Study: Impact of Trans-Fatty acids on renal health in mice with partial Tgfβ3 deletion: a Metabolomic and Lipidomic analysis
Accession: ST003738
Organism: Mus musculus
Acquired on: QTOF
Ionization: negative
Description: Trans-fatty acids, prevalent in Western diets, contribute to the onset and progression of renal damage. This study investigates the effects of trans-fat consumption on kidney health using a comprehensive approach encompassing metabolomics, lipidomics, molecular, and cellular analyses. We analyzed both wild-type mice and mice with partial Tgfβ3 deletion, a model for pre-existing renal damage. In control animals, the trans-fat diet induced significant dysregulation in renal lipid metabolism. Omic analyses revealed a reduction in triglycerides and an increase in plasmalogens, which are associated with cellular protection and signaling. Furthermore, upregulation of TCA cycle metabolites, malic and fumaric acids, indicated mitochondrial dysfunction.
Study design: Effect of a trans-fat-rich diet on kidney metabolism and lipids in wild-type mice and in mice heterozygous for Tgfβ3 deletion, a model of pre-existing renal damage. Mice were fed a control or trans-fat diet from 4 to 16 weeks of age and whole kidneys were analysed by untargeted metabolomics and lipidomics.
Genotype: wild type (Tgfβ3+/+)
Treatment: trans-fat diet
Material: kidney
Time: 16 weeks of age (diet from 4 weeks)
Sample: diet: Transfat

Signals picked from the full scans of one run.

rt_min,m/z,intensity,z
4.41,389.212,2.0e3,-
4.41,547.094,1.6e3,-
4.41,460.213,1.4e3,-
4.41,518.091,1.2e3,-
4.41,385.192,1.1e3,-
4.41,563.091,1.1e3,1
4.41,549.100,1.1e3,-
4.43,403.228,1.7e3,-
4.43,420.846,1.1e3,-
4.45,365.210,1.3e3,-
4.45,463.232,1.2e3,-
4.45,595.219,1.1e3,-
4.45,418.163,1.1e3,-
4.55,152.979,2.5e3,-
4.55,625.105,1.1e3,-
4.56,594.378,1.7e3,-
4.58,353.202,2.2e3,-
4.61,451.283,1.4e3,-
4.63,119.010,1.1e3,-
4.66,256.954,1.6e3,-
4.75,255.943,1.1e3,-
4.78,218.884,1.1e3,-
4.81,236.952,1.8e3,-
4.81,236.968,1.3e3,-
4.81,828.503,1.0e3,1
4.85,188.949,1.1e3,-
4.86,292.979,1.1e3,-
4.86,147.941,1.0e3,-
4.90,443.223,2.4e3,1
4.90,415.228,1.7e3,-
4.91,417.224,3.5e3,1
4.91,472.177,2.6e3,1
4.91,620.233,1.5e3,-
4.91,383.189,1.1e3,-
4.91,391.222,1.0e3,-
4.93,349.237,1.0e3,-
4.95,458.198,3.2e3,1
4.95,221.974,1.2e3,-
4.95,429.244,1.2e3,-
4.96,561.302,1.6e3,-
4.96,429.187,1.5e3,-
4.96,236.954,1.5e3,-
4.96,573.111,1.2e3,-
4.98,473.277,2.3e3,1
4.98,580.226,1.2e3,-
4.98,535.303,1.1e3,-
5.00,492.194,2.4e3,1
5.00,570.208,1.7e3,1
5.00,447.271,1.3e3,-
5.00,208.983,1.1e3,-
5.01,119.010,1.2e3,-
5.06,651.104,1.6e3,-
5.13,652.099,1.0e3,-
5.16,221.970,1.2e3,-
5.20,176.951,1.4e3,-
5.23,282.011,2.3e3,-
5.25,503.067,1.9e3,-
5.28,207.921,1.0e3,-
5.31,236.969,1.2e3,-
5.31,292.985,1.0e3,-
5.36,225.003,1.3e3,-
5.41,285.928,1.1e3,-
5.45,210.950,2.9e3,-
5.45,188.949,1.1e3,-
5.46,185.884,1.2e3,-
5.50,533.292,3.2e3,1
5.51,325.275,1.8e3,-
5.51,550.283,1.3e3,-
5.60,221.970,1.3e3,-
5.65,149.908,2.3e3,-
5.68,221.974,1.2e3,-
5.73,283.008,1.4e3,-
5.75,151.923,1.9e3,-
5.78,180.900,2.8e3,-
5.80,281.967,1.8e3,-
5.80,292.988,1.1e3,-
5.83,119.010,1.2e3,-
5.85,336.861,1.8e3,-
5.90,164.931,1.3e3,-
5.90,150.964,1.1e3,-
5.91,256.954,1.7e3,-
5.91,196.970,1.6e3,-
5.91,322.887,1.0e3,-
5.93,310.985,1.0e3,-
5.98,152.900,1.8e3,-
5.98,218.884,1.0e3,-
6.00,221.975,1.4e3,-
6.01,866.576,1.1e3,1
6.05,90.998,2.4e3,-
6.06,235.925,2.2e3,-
6.10,119.010,1.5e3,-
6.10,195.913,1.2e3,-
6.10,363.928,1.1e3,-
6.11,221.968,1.2e3,-
6.13,207.921,1.1e3,-
6.18,292.985,1.1e3,-
6.20,670.030,1.6e3,-
6.26,445.239,2.8e3,1
6.26,417.243,1.5e3,-
6.26,385.203,1.4e3,-
